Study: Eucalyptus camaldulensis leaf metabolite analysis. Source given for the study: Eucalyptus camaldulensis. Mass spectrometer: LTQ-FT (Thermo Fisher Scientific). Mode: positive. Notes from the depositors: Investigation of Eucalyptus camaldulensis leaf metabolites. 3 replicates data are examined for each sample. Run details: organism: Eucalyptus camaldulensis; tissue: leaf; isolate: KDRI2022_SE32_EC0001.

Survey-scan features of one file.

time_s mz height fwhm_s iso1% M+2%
1635 510.255 1.1e4 11 - -
1636 443.189 7.5e4 6 26 -
1636 565.156 1.7e4 9 - -
1639 438.234 7.6e4 11 22 -
1639 579.206 5.0e4 11 27 -
1639 421.207 2.8e4 11 - -
1639 574.250 2.3e4 11 27 -
1639 517.226 1.4e4 9 - -
1639 495.245 1.4e4 6 - -
1639 438.221 1.2e4 9 - -
1642 236.184 2.2e4 29 - -
1642 496.239 1.8e4 9 - -
1642 645.204 1.7e4 13 - -
1644 662.230 1.7e4 10 - -
1644 667.186 1.3e4 13 - -
1644 525.195 1.3e4 9 - -
1644 483.150 1.1e4 10 - -
1645 503.211 1.7e4 15 - -
1645 457.168 1.6e4 11 - -
1645 331.173 1.3e4 9 - -
1647 558.255 4.4e4 11 44 -
1647 481.229 1.1e4 10 - -
1649 563.189 1.4e4 11 - -
1649 577.190 1.2e4 10 - -
1650 331.173 2.3e4 10 - -
1650 346.132 2.2e4 8 - -
1650 309.191 1.7e4 10 - -
1650 249.206 1.1e4 7 - -
1652 518.224 6.4e4 10 18 -
1652 523.179 5.8e4 10 34 -
1652 309.998 3.9e4 72 17 -
1652 489.233 2.6e4 7 - -
1652 483.187 1.9e4 8 - -
1652 609.272 1.7e4 38 - -
1652 510.234 1.5e4 8 - -
1652 539.213 1.4e4 10 - -
1654 379.039 2.7e4 36 - -
1654 517.226 1.3e4 10 - -
1655 450.198 1.7e4 11 - -
1655 333.190 1.5e4 7 - -
